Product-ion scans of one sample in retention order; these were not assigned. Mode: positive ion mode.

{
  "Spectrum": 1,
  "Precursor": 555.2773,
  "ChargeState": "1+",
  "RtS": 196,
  "mz_values": [203.0524, 333.0782, 335.0942, 336.0998, 423.2329, 555.2762],
  "intensity_values": [46, 136, 804, 88, 51, 999]
}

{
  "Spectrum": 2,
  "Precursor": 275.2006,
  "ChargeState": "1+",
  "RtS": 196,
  "mz_values": [55.0548, 65.8811, 67.0548, 69.0704, 79.0547, 81.0702, 83.0858, 91.0547, 93.0700, 95.0857, 105.0700, 107.0857, 109.1013, 119.0856, 121.1010, 131.0850, 133.1012, 135.0805, 135.1168, 145.1010, 147.1168, 149.0961, 159.1169, 161.1324, 173.1323, 226.8935, 257.1897, 275.1996],
  "intensity_values": [151, 65, 185, 198, 172, 174, 79, 280, 174, 369, 677, 355, 191, 678, 152, 259, 839, 182, 86, 445, 748, 198, 236, 243, 74, 71, 85, 999]
}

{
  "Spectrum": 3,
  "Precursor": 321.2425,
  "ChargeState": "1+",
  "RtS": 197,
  "mz_values": [55.0548, 59.0498, 81.0704, 83.0859, 93.0701, 95.0860, 97.0652, 97.1013, 105.0697, 107.0858, 109.1012, 119.0858, 121.1014, 123.1166, 133.1010, 135.1169, 145.1012, 147.1168, 149.1323, 151.1117, 159.1166, 161.1323, 163.1114, 171.1165, 173.1327, 227.1785, 285.2208, 321.2401],
  "intensity_values": [263, 589, 497, 471, 579, 903, 309, 308, 455, 704, 544, 564, 999, 262, 430, 881, 979, 324, 261, 372, 384, 306, 501, 317, 299, 349, 297, 265]
}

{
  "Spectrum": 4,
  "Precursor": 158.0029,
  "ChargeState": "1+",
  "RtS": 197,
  "mz_values": [55.9351, 72.9376, 74.9380, 78.9975, 88.9688, 90.9480, 97.0079, 106.9921, 107.9506, 114.9716, 115.9642, 117.9596, 125.0025, 128.9507, 135.9452, 146.9612, 153.9557],
  "intensity_values": [244, 37, 36, 197, 41, 60, 307, 977, 41, 32, 93, 52, 999, 290, 144, 82, 45]
}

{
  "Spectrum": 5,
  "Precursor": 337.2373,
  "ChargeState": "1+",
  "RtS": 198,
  "mz_values": [69.0703, 81.0703, 93.0701, 95.0858, 99.0805, 105.0702, 107.0858, 109.1012, 119.0857, 121.1013, 127.0750, 131.0854, 133.1013, 135.0802, 135.1168, 145.1012, 147.1170, 153.0909, 157.1009, 159.1171, 161.1318, 171.1164, 173.1326, 185.1325, 197.1324, 215.1432, 225.8849, 259.2046],
  "intensity_values": [480, 608, 479, 999, 397, 369, 743, 514, 585, 673, 340, 475, 735, 408, 205, 487, 355, 456, 433, 207, 360, 364, 517, 847, 400, 345, 333, 525]
}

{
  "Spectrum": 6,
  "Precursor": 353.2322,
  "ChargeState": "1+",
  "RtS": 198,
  "mz_values": [69.0340, 69.0705, 81.0340, 81.0703, 93.0703, 95.0858, 99.0445, 105.0702, 107.0859, 109.1016, 111.0445, 119.0855, 121.1012, 123.1168, 127.0389, 131.0857, 133.1013, 135.1170, 137.1327, 145.1013, 147.1166, 161.1324, 189.1635, 201.1638, 203.1797, 219.1741, 287.2012, 335.2215],
  "intensity_values": [268, 427, 240, 621, 249, 658, 277, 458, 350, 858, 264, 449, 434, 573, 520, 278, 351, 371, 277, 315, 428, 264, 255, 310, 319, 459, 269, 999]
}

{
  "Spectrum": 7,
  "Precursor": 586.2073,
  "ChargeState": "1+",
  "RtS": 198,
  "mz_values": [157.9661, 161.9606, 169.9659, 173.9612, 185.9610, 186.9691, 190.1717, 197.9610, 203.9716, 215.9712, 216.9789, 219.1742, 233.9813, 234.9895, 275.9922, 280.1120, 304.1124, 311.1297, 334.1222, 335.1295, 347.1297, 352.1332, 360.1381, 365.1399, 388.1335, 407.1522, 437.1617, 455.1711],
  "intensity_values": [94, 51, 107, 251, 579, 155, 110, 90, 215, 604, 162, 51, 528, 999, 150, 125, 99, 116, 190, 140, 114, 337, 114, 97, 167, 200, 700, 183]
}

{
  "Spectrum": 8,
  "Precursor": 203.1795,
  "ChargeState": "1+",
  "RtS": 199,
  "mz_values": [55.0548, 63.9240, 67.0548, 69.0705, 79.0545, 81.0704, 83.0862, 84.9602, 91.0546, 93.0703, 95.0859, 96.0892, 97.1016, 105.0701, 107.0858, 109.1014, 119.0856, 121.1013, 123.1170, 133.1012, 134.1048, 135.1168, 147.1167, 148.1199, 161.1324, 162.1360, 175.1481, 203.1793],
  "intensity_values": [47, 91, 63, 82, 34, 258, 44, 75, 46, 149, 649, 27, 38, 236, 358, 432, 367, 272, 98, 599, 42, 57, 696, 42, 244, 25, 111, 999]
}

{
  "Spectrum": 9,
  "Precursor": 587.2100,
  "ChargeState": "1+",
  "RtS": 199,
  "mz_values": [131.9501, 173.9607, 185.9608, 186.9680, 197.9600, 198.9679, 203.9716, 215.9714, 216.9789, 219.1749, 233.9817, 234.9897, 246.9884, 275.9923, 311.1294, 334.1223, 335.1289, 347.1298, 352.1327, 353.1377, 365.1406, 388.1312, 389.1356, 407.1502, 408.1533, 437.1620, 438.1624, 455.1735],
  "intensity_values": [40, 136, 266, 92, 34, 38, 102, 274, 155, 40, 251, 999, 33, 63, 70, 76, 99, 39, 102, 93, 32, 74, 41, 131, 31, 560, 107, 121]
}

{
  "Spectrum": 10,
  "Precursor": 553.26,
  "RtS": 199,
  "mz_values": [63.9030, 63.9068, 89.0601, 106.9068, 119.0855, 133.0863, 176.0333, 220.1067, 233.8503, 239.7638, 286.1249, 291.0416, 303.9682, 321.9772, 335.0947, 336.0967, 421.2192, 520.4301, 553.2612],
  "intensity_values": [142, 41, 10, 9, 10, 12, 11, 14, 10, 9, 23, 15, 10, 10, 276, 13, 89, 10, 999]
}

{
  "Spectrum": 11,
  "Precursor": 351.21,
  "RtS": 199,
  "mz_values": [55.0185, 55.0549, 67.0547, 69.0704, 79.0218, 79.0549, 81.0703, 93.0703, 95.0857, 105.0699, 107.0857, 111.0808, 119.0855, 121.1010, 133.1016, 135.1172, 147.1164, 149.0960, 159.1177, 163.1119, 171.1166, 180.1385, 213.9233, 225.1337, 246.9394, 273.9267, 333.1998, 351.2141],
  "intensity_values": [44, 38, 70, 50, 73, 38, 96, 38, 91, 153, 149, 90, 63, 78, 76, 57, 51, 58, 47, 58, 62, 41, 53, 40, 58, 71, 43, 999]
}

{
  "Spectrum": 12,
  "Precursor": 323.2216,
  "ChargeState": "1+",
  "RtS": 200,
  "mz_values": [81.0703, 93.0703, 95.0859, 105.0700, 107.0859, 109.1015, 119.0856, 121.1014, 123.1169, 131.0853, 133.1011, 135.0804, 135.1168, 145.1012, 147.1167, 159.1168, 171.1165, 173.1325, 181.1224, 185.1323, 187.1481, 201.1639, 203.1433, 241.1945, 257.1899, 259.2051, 269.1895, 287.2001],
  "intensity_values": [876, 450, 835, 307, 928, 579, 480, 999, 477, 308, 515, 405, 425, 424, 437, 476, 376, 335, 582, 380, 553, 501, 306, 470, 507, 311, 584, 476]
}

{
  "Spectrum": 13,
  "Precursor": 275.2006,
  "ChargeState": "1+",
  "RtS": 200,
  "mz_values": [55.0549, 67.0548, 69.0705, 79.0547, 81.0704, 83.0860, 91.0546, 93.0703, 95.0859, 97.0652, 105.0701, 107.0858, 109.1015, 119.0857, 121.1013, 131.0856, 133.1012, 135.1169, 145.1011, 147.1167, 149.0959, 159.1167, 161.1320, 163.1117, 173.1324, 243.0648, 257.1895, 275.2003],
  "intensity_values": [201, 246, 228, 233, 360, 137, 380, 322, 286, 126, 627, 350, 187, 650, 216, 208, 999, 117, 254, 580, 155, 224, 154, 159, 111, 168, 120, 765]
}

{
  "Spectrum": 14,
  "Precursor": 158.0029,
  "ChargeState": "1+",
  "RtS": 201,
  "mz_values": [55.9351, 72.9377, 74.9381, 78.9975, 88.9689, 90.9481, 97.0079, 106.9922, 107.9506, 115.9642, 117.9349, 117.9597, 125.0026, 128.9508, 135.9453, 146.9612, 153.9559],
  "intensity_values": [228, 37, 43, 204, 42, 46, 294, 999, 42, 119, 30, 65, 948, 304, 140, 76, 42]
}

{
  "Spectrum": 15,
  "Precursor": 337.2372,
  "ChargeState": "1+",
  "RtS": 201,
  "mz_values": [69.0705, 81.0704, 83.0860, 93.0703, 95.0860, 99.0808, 105.0700, 107.0859, 109.1017, 119.0856, 121.1015, 127.0755, 131.0855, 133.1012, 145.1013, 147.1168, 153.0907, 157.1011, 159.1166, 161.1324, 163.1116, 171.1168, 173.1324, 185.1324, 197.1325, 203.1432, 215.1425, 241.1946],
  "intensity_values": [483, 527, 337, 429, 580, 613, 362, 509, 423, 450, 592, 387, 435, 394, 627, 395, 340, 659, 400, 310, 295, 526, 754, 999, 714, 395, 701, 273]
}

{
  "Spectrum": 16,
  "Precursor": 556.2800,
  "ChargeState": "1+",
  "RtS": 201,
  "mz_values": [73.0289, 89.0600, 201.0366, 333.0789, 334.0822, 335.0944, 336.0973, 423.2351, 424.2377, 556.2806],
  "intensity_values": [19, 27, 13, 394, 71, 151, 32, 109, 47, 999]
}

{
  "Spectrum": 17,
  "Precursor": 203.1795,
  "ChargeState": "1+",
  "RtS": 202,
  "mz_values": [55.0548, 67.0547, 69.0705, 79.0548, 81.0704, 83.0858, 84.9601, 91.0547, 93.0703, 95.0859, 105.0701, 107.0858, 109.1014, 119.0857, 121.1013, 123.1168, 133.1012, 135.1166, 143.0857, 147.1167, 148.1203, 161.1323, 171.0803, 174.0680, 175.0755, 175.1481, 188.0834, 203.1793],
  "intensity_values": [51, 65, 94, 47, 222, 41, 103, 53, 152, 572, 277, 383, 427, 303, 238, 94, 376, 57, 111, 574, 51, 244, 131, 63, 88, 107, 62, 999]
}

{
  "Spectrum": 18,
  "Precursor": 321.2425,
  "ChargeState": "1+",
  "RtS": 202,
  "mz_values": [55.0548, 69.0706, 81.0704, 83.0860, 93.0702, 95.0859, 105.0702, 107.0857, 109.1012, 111.0804, 119.0856, 121.1011, 123.1165, 131.0852, 133.1010, 135.0802, 135.1167, 145.1010, 147.1167, 159.1166, 161.1324, 163.1119, 171.1172, 173.1327, 187.1481, 219.1374, 277.0982, 321.2423],
  "intensity_values": [314, 347, 599, 762, 470, 607, 343, 502, 425, 251, 651, 999, 274, 245, 505, 252, 537, 440, 311, 262, 246, 403, 249, 360, 240, 322, 260, 543]
}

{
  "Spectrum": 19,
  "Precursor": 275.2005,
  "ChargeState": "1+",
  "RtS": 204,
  "mz_values": [55.0549, 67.0548, 69.0705, 79.0546, 81.0703, 83.0858, 91.0546, 93.0702, 95.0858, 105.0701, 107.0858, 109.1016, 119.0855, 121.1013, 131.0856, 133.1011, 135.1164, 145.1011, 147.1166, 149.0961, 159.1165, 161.1320, 163.1113, 173.1323, 215.0707, 243.0650, 257.1901, 275.2000],
  "intensity_values": [249, 297, 251, 227, 434, 156, 529, 392, 403, 879, 341, 220, 889, 222, 347, 999, 189, 390, 732, 224, 265, 230, 190, 158, 160, 428, 145, 977]
}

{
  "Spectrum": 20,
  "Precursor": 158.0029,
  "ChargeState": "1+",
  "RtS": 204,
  "mz_values": [55.9351, 72.9377, 74.9381, 78.9975, 88.9688, 90.9481, 97.0079, 106.9922, 107.9507, 114.9718, 115.9642, 117.9597, 125.0026, 128.9508, 135.9453, 146.9613, 153.9560],
  "intensity_values": [218, 40, 43, 216, 42, 54, 296, 999, 52, 30, 111, 65, 972, 296, 150, 72, 47]
}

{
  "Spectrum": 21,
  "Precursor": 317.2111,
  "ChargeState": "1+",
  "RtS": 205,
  "mz_values": [55.0550, 69.0704, 75.0445, 83.0860, 93.0702, 95.0858, 105.0700, 107.0858, 109.1013, 119.0855, 121.1015, 123.1171, 131.0856, 133.1014, 135.0805, 143.0855, 145.1012, 147.1166, 149.0963, 159.1168, 161.0959, 171.1167, 175.1116, 183.1166, 197.1324, 240.1866, 299.2003, 317.2109],
  "intensity_values": [163, 74, 89, 171, 89, 162, 120, 170, 103, 95, 184, 174, 224, 78, 999, 77, 123, 86, 241, 89, 87, 88, 100, 75, 81, 88, 186, 385]
}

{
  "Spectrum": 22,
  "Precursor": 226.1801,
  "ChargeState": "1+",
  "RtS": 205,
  "mz_values": [55.0549, 57.0705, 67.0548, 69.0705, 71.0862, 79.0547, 81.0704, 83.0860, 93.0703, 95.0859, 97.0651, 97.1016, 100.0760, 107.0859, 109.1016, 110.0963, 111.0806, 114.0915, 121.1013, 124.1120, 125.0960, 138.1277, 163.1480, 173.1324, 180.1746, 181.0859, 181.1586, 226.1804],
  "intensity_values": [280, 209, 252, 390, 162, 138, 714, 847, 277, 625, 152, 478, 155, 449, 121, 134, 209, 126, 437, 177, 134, 133, 638, 127, 999, 138, 156, 240]
}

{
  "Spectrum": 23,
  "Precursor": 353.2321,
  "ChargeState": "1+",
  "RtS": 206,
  "mz_values": [55.0549, 69.0704, 83.0860, 93.0704, 95.0860, 107.0858, 109.1014, 119.0856, 121.1014, 145.1013, 163.0751, 175.0754, 189.0908, 191.1067, 203.1070, 205.1221, 217.1221, 219.1378, 229.1219, 235.1328, 247.1330, 253.1427, 271.1692, 287.2003, 299.2004, 317.2105, 335.2214, 353.2319],
  "intensity_values": [255, 111, 454, 82, 120, 119, 270, 78, 89, 93, 145, 159, 167, 147, 78, 148, 568, 508, 124, 119, 132, 172, 108, 121, 226, 306, 797, 999]
}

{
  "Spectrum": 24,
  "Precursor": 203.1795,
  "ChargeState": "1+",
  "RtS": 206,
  "mz_values": [55.0548, 67.0547, 69.0705, 79.0547, 81.0704, 83.0858, 84.9602, 91.0547, 93.0703, 95.0859, 105.0701, 107.0858, 109.1014, 119.0857, 121.1013, 123.1171, 133.1011, 135.1169, 145.1009, 147.1167, 148.1203, 159.1162, 161.1324, 162.9731, 175.1480, 180.9843, 203.1793],
  "intensity_values": [42, 63, 96, 21, 265, 49, 321, 67, 136, 559, 296, 343, 410, 307, 260, 94, 388, 59, 21, 637, 50, 30, 244, 80, 118, 76, 999]
}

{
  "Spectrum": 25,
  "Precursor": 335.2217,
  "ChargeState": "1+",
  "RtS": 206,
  "mz_values": [55.0549, 59.0497, 69.0705, 81.0703, 83.0858, 93.0703, 95.0859, 105.0701, 107.0859, 109.1016, 111.0442, 111.0807, 119.0859, 121.1015, 125.0959, 131.0854, 133.1012, 135.0804, 137.0958, 145.1011, 149.0957, 153.0908, 157.1010, 173.0961, 175.1114, 253.1434, 317.2100, 335.2209],
  "intensity_values": [435, 150, 249, 229, 271, 404, 212, 174, 580, 352, 198, 484, 167, 305, 293, 229, 181, 468, 208, 228, 189, 999, 158, 168, 166, 421, 195, 440]
}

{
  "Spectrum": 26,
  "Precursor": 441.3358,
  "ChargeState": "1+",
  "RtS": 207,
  "mz_values": [81.0705, 85.0652, 93.0700, 95.0859, 107.0858, 109.1014, 119.0855, 121.1012, 123.0807, 123.1169, 133.1011, 135.1167, 145.1006, 147.1167, 149.1324, 159.1166, 161.1324, 163.1479, 165.0903, 173.1324, 175.1480, 185.1325, 187.1475, 189.1639, 199.1476, 201.1624, 203.1422, 423.3242],
  "intensity_values": [384, 709, 327, 693, 732, 485, 576, 999, 434, 284, 587, 589, 344, 560, 295, 450, 389, 314, 393, 371, 494, 299, 457, 270, 367, 321, 324, 457]
}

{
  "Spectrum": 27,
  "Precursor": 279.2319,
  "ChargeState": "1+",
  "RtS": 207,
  "mz_values": [55.0550, 67.0549, 69.0705, 79.0547, 81.0704, 83.0859, 91.0546, 93.0703, 95.0859, 97.0653, 97.1015, 105.0703, 107.0858, 109.1014, 119.0857, 121.1014, 123.1168, 131.0858, 133.1013, 135.1168, 137.1323, 145.1014, 147.1167, 149.0231, 149.1321, 161.1327, 261.2211, 279.2313],
  "intensity_values": [128, 704, 327, 166, 999, 145, 78, 281, 907, 86, 119, 101, 267, 588, 95, 328, 243, 79, 110, 276, 90, 84, 138, 307, 133, 117, 117, 120]
}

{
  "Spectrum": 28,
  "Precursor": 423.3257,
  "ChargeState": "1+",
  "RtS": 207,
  "mz_values": [85.0653, 95.0859, 107.0859, 109.1013, 119.0858, 121.1013, 123.0809, 123.1172, 133.1011, 135.1169, 145.1007, 147.1169, 149.1326, 159.1169, 161.1328, 163.1479, 171.1164, 173.1322, 175.1479, 177.1642, 185.1329, 187.1481, 199.1475, 201.1279, 201.1641, 203.1432, 405.3156, 423.3245],
  "intensity_values": [657, 687, 761, 586, 346, 999, 247, 273, 513, 579, 287, 459, 427, 401, 406, 422, 248, 421, 334, 431, 254, 456, 318, 238, 267, 364, 321, 375]
}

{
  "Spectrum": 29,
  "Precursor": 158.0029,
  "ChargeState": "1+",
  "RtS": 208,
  "mz_values": [55.9351, 72.9377, 74.9380, 78.9975, 88.9688, 90.9481, 97.0079, 106.9922, 107.9507, 114.9717, 115.9642, 117.9597, 125.0026, 128.9508, 135.9453, 146.9613, 153.9557],
  "intensity_values": [223, 41, 42, 192, 39, 53, 283, 999, 46, 33, 113, 55, 953, 300, 150, 74, 41]
}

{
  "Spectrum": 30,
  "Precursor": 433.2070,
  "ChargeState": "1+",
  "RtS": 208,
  "mz_values": [55.0549, 83.0497, 111.0443, 127.0754, 129.0545, 155.0702, 156.0735, 173.0807, 217.1071],
  "intensity_values": [72, 102, 221, 61, 32, 999, 45, 194, 85]
}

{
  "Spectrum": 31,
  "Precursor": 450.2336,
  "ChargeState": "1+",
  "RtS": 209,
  "mz_values": [63.9915, 83.0498, 111.0443, 155.0702, 156.0733, 173.0808, 217.1069, 389.1803, 433.2040],
  "intensity_values": [62, 38, 130, 999, 40, 212, 163, 35, 54]
}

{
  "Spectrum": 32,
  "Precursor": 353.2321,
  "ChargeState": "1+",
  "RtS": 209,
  "mz_values": [55.0549, 69.0703, 81.0702, 83.0860, 93.0702, 95.0859, 105.0702, 107.0853, 109.1014, 119.0857, 121.1013, 133.1012, 145.1012, 147.1166, 159.1170, 171.1165, 173.1325, 175.1112, 189.1272, 191.1066, 205.1219, 217.1221, 219.1384, 287.2032, 299.1994, 317.2107, 335.2214, 353.2315],
  "intensity_values": [297, 236, 309, 532, 120, 255, 128, 127, 375, 264, 234, 110, 154, 206, 113, 130, 100, 113, 108, 99, 113, 549, 453, 111, 145, 131, 595, 999]
}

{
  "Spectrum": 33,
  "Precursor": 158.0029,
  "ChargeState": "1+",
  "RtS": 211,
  "mz_values": [55.9351, 72.9377, 74.9380, 78.9975, 88.9688, 90.9480, 97.0079, 106.9922, 107.9506, 115.9642, 117.9595, 125.0025, 128.9507, 135.9453, 146.9612, 153.9557],
  "intensity_values": [217, 35, 36, 204, 42, 45, 305, 999, 43, 119, 62, 990, 276, 139, 82, 44]
}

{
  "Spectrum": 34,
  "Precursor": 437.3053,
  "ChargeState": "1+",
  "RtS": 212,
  "mz_values": [93.0700, 95.0857, 105.0701, 107.0856, 109.1012, 119.0858, 121.1010, 133.1010, 135.0801, 137.0960, 145.1010, 147.1162, 149.0958, 157.1008, 159.1165, 161.1323, 171.1163, 173.1324, 175.1478, 185.1319, 187.1477, 189.1277, 197.1322, 199.1478, 201.1269, 203.1437, 215.1421, 437.3026],
  "intensity_values": [297, 538, 337, 591, 297, 430, 772, 999, 443, 522, 368, 455, 694, 283, 554, 398, 378, 710, 342, 500, 370, 516, 358, 379, 452, 387, 357, 515]
}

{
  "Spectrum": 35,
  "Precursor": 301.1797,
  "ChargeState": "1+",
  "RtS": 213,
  "mz_values": [62.0191, 81.0702, 85.0651, 95.0858, 121.1013, 133.0651, 145.0647, 147.0440, 147.0802, 159.1167, 173.0595, 173.0957, 185.0960, 187.0749, 197.0959, 198.0999, 199.1111, 209.0953, 211.1112, 213.0911, 223.1118, 241.1583, 265.1580, 301.1794],
  "intensity_values": [33, 16, 7, 16, 36, 15, 21, 99, 25, 7, 13, 45, 22, 43, 233, 19, 24, 8, 17, 7, 14, 16, 18, 999]
}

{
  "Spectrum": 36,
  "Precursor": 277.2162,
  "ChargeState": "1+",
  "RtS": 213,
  "mz_values": [55.0185, 55.0549, 67.0549, 69.0705, 71.0860, 79.0547, 81.0704, 83.0860, 91.0547, 93.0703, 95.0858, 99.0807, 105.0701, 107.0858, 109.1015, 111.0807, 119.0858, 121.1014, 133.1013, 135.1169, 145.1013, 147.1171, 149.1322, 151.1118, 161.1325, 163.1112, 165.1274, 277.2153],
  "intensity_values": [148, 268, 447, 316, 251, 459, 647, 273, 175, 999, 539, 154, 275, 655, 241, 243, 245, 519, 355, 510, 145, 227, 262, 154, 149, 191, 145, 475]
}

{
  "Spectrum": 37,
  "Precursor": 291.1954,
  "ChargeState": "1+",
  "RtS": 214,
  "mz_values": [55.0549, 57.0341, 67.0548, 69.0703, 79.0547, 81.0704, 83.0858, 91.0546, 93.0702, 95.0859, 97.1014, 105.0700, 107.0857, 109.1013, 119.0856, 121.1010, 123.0805, 131.0853, 133.1010, 135.0801, 137.0961, 145.1009, 147.0804, 149.0959, 161.0956, 165.0905, 273.1848, 291.1947],
  "intensity_values": [368, 247, 395, 235, 343, 604, 231, 245, 614, 515, 327, 514, 514, 359, 999, 339, 514, 334, 457, 274, 459, 296, 300, 315, 335, 234, 612, 529]
}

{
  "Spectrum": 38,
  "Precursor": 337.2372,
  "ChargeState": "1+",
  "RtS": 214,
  "mz_values": [55.0549, 67.0548, 69.0704, 81.0703, 93.0703, 95.0860, 97.1014, 105.0702, 107.0858, 109.0651, 109.1012, 111.0806, 119.0859, 121.1012, 123.1169, 125.0961, 133.1012, 135.0441, 135.0805, 145.1011, 147.1166, 149.0961, 151.1116, 153.0909, 165.1272, 185.1325, 289.0859, 337.2346],
  "intensity_values": [110, 62, 184, 185, 370, 247, 131, 189, 518, 68, 220, 312, 64, 406, 130, 194, 407, 62, 448, 121, 133, 155, 119, 999, 62, 63, 139, 91]
}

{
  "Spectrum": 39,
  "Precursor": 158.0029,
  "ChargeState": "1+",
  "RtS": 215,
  "mz_values": [55.9351, 72.9377, 74.9381, 78.9975, 88.9689, 90.9481, 97.0079, 106.9922, 107.9506, 114.9717, 115.9643, 117.9597, 125.0026, 128.9508, 135.9453, 146.9612, 153.9556],
  "intensity_values": [215, 40, 52, 201, 39, 48, 305, 988, 41, 35, 131, 75, 999, 275, 143, 75, 42]
}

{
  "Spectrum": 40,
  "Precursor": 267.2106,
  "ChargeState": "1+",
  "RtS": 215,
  "mz_values": [81.0704, 93.0704, 95.0859, 105.0701, 107.0858, 109.1014, 117.0701, 119.0856, 121.1012, 131.0855, 133.1011, 143.0854, 145.1011, 147.1170, 155.0853, 157.1011, 159.1168, 161.1323, 169.1010, 171.1167, 173.1324, 183.1167, 185.1324, 197.1324, 211.1481, 225.1637, 245.0471, 267.2104],
  "intensity_values": [127, 69, 151, 98, 121, 104, 84, 185, 81, 122, 84, 93, 185, 79, 82, 143, 160, 87, 126, 176, 106, 190, 180, 250, 245, 145, 110, 999]
}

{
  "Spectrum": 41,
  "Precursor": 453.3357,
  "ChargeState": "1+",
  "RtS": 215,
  "mz_values": [81.0704, 93.0703, 95.0859, 105.0703, 107.0858, 109.1015, 119.0858, 121.1013, 131.0854, 133.1013, 135.0805, 135.1166, 137.0961, 145.1013, 147.1167, 149.0961, 149.1326, 151.1117, 159.1166, 161.1320, 171.1170, 173.1327, 175.1484, 185.1331, 187.1479, 189.1635, 199.1480, 201.1642],
  "intensity_values": [439, 469, 846, 415, 960, 705, 650, 999, 295, 845, 477, 618, 498, 455, 625, 504, 330, 544, 800, 554, 417, 651, 332, 330, 510, 285, 348, 379]
}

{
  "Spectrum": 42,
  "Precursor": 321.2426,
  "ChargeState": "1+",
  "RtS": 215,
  "mz_values": [55.0549, 81.0704, 83.0495, 83.0861, 93.0703, 95.0860, 105.0700, 107.0858, 109.1017, 119.0860, 121.1015, 123.0803, 123.1171, 133.1011, 135.0805, 135.1167, 137.0960, 145.1009, 147.1165, 149.1325, 151.1117, 159.1164, 161.1326, 163.1116, 171.1165, 187.1482, 255.2118, 321.2423],
  "intensity_values": [227, 478, 497, 345, 407, 999, 383, 728, 610, 479, 719, 210, 313, 382, 280, 563, 288, 307, 568, 306, 303, 272, 508, 223, 216, 228, 215, 897]
}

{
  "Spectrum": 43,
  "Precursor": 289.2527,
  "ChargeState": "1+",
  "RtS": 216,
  "mz_values": [67.0549, 69.0705, 81.0704, 93.0703, 95.0859, 97.1015, 105.0702, 107.0858, 109.1014, 119.0857, 121.1014, 123.1170, 133.1012, 135.1169, 137.1325, 147.1168, 149.1325, 151.1119, 161.1324, 163.1481, 175.1481, 187.1482, 189.1640, 193.1587, 215.1794, 245.2262, 271.2417, 289.2521],
  "intensity_values": [182, 189, 768, 313, 733, 265, 210, 673, 674, 232, 561, 999, 244, 764, 364, 222, 880, 143, 247, 609, 297, 116, 279, 126, 117, 219, 178, 423]
}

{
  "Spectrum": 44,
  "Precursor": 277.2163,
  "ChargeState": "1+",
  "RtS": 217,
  "mz_values": [55.0551, 67.0548, 69.0705, 71.0861, 79.0548, 81.0703, 83.0859, 85.0651, 91.0546, 93.0702, 95.0493, 95.0860, 99.0807, 105.0702, 107.0858, 109.1014, 111.0807, 119.0859, 121.1015, 131.0854, 133.1015, 135.1167, 145.1010, 147.1163, 149.1320, 161.1324, 163.1113, 277.2154],
  "intensity_values": [267, 565, 353, 266, 464, 607, 217, 139, 274, 999, 139, 552, 205, 324, 731, 473, 147, 381, 503, 146, 346, 426, 148, 281, 254, 194, 225, 624]
}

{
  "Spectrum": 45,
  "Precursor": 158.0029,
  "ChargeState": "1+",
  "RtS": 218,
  "mz_values": [55.9351, 72.9376, 74.9380, 78.9975, 88.9689, 90.9481, 97.0079, 106.9922, 107.9507, 114.9717, 115.9643, 117.9596, 125.0026, 128.9508, 135.9453, 146.9612, 153.9558],
  "intensity_values": [227, 34, 45, 196, 35, 45, 295, 999, 36, 37, 111, 63, 938, 282, 131, 67, 41]
}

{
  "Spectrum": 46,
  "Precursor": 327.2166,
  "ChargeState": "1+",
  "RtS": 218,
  "mz_values": [55.0549, 67.0548, 69.0704, 79.0546, 81.0702, 83.0496, 83.0860, 93.0702, 95.0493, 95.0859, 97.1015, 105.0700, 107.0857, 109.1015, 119.0858, 121.1013, 123.0806, 125.0962, 135.0807, 137.0598, 137.0961, 145.1012, 147.1168, 163.0754, 165.0909, 171.1020, 189.1122, 273.1848],
  "intensity_values": [195, 179, 106, 162, 249, 86, 311, 259, 160, 188, 810, 95, 248, 107, 182, 174, 653, 999, 102, 105, 118, 91, 82, 80, 121, 85, 234, 190]
}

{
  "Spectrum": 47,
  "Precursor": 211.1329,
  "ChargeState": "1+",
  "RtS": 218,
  "mz_values": [55.0549, 67.0549, 69.0341, 69.0705, 79.0547, 81.0340, 81.0704, 83.0496, 83.0860, 91.0546, 93.0703, 95.0495, 95.0858, 97.1017, 105.0702, 107.0491, 107.0858, 111.0808, 119.0858, 121.1011, 129.0699, 131.0857, 133.1013, 147.1168, 149.0962, 157.1013, 175.1117, 193.1221],
  "intensity_values": [214, 216, 93, 103, 212, 999, 299, 411, 380, 261, 176, 323, 121, 92, 208, 79, 97, 84, 208, 92, 133, 149, 137, 176, 89, 156, 137, 187]
}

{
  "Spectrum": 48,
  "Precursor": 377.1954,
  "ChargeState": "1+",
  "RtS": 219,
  "mz_values": [107.0495, 107.0859, 139.0753, 159.0802, 175.0753, 176.0789, 177.0905, 185.0956, 221.1320, 235.1481, 237.1273, 237.1634, 239.1429, 250.1352, 263.1431, 265.1574, 291.1381, 309.1484],
  "intensity_values": [48, 46, 330, 92, 999, 59, 77, 76, 74, 87, 219, 38, 89, 57, 269, 72, 81, 48]
}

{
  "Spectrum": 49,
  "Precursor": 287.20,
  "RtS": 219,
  "mz_values": [81.0704, 93.0703, 95.0860, 105.0701, 107.0856, 109.1014, 119.0855, 121.1015, 123.1167, 133.1010, 147.0803, 148.0834, 149.0960, 150.0994, 159.0805, 161.1325, 163.1118, 173.0958, 199.1121, 269.2258, 287.2006],
  "intensity_values": [48, 33, 100, 31, 43, 107, 43, 39, 53, 66, 999, 50, 597, 31, 45, 62, 40, 88, 33, 39, 416]
}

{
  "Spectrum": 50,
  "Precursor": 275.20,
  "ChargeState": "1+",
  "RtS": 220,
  "mz_values": [55.0548, 63.9768, 67.0547, 69.0703, 79.0546, 81.0703, 83.0861, 91.0546, 93.0701, 95.0857, 105.0701, 107.0856, 109.1017, 117.0698, 119.0855, 120.0892, 121.1011, 131.0852, 133.1009, 145.1010, 147.1168, 149.0962, 157.1018, 159.1167, 161.1324, 173.1328, 257.1904, 275.2001],
  "intensity_values": [282, 570, 329, 248, 315, 450, 188, 592, 477, 495, 794, 325, 170, 155, 936, 157, 233, 360, 999, 461, 661, 162, 147, 329, 257, 174, 185, 892]
}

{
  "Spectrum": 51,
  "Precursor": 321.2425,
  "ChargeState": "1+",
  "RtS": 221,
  "mz_values": [69.0704, 81.0703, 83.0861, 93.0702, 95.0859, 105.0701, 107.0858, 109.1014, 119.0857, 121.1012, 123.1170, 131.0856, 133.1013, 135.0802, 135.1169, 137.0961, 145.1012, 147.1168, 149.1324, 151.1117, 159.1170, 161.1326, 173.1326, 243.2106, 261.2205, 273.2215, 303.2321, 321.2431],
  "intensity_values": [102, 308, 113, 143, 587, 159, 346, 203, 228, 320, 120, 115, 171, 150, 283, 437, 178, 363, 147, 999, 169, 151, 117, 114, 266, 103, 107, 100]
}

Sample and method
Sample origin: Euphorbiaceae
Mass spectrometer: Q-Exactive Plus
Preparation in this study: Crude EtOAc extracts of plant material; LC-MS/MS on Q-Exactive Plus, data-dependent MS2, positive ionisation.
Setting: New Caledonia
Material: plant crude extract
Extract: ethyl acetate
Method: Q-Exactive Plus, ddMS2, positive mode
Data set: New Caledonian Euphorbiaceae part2
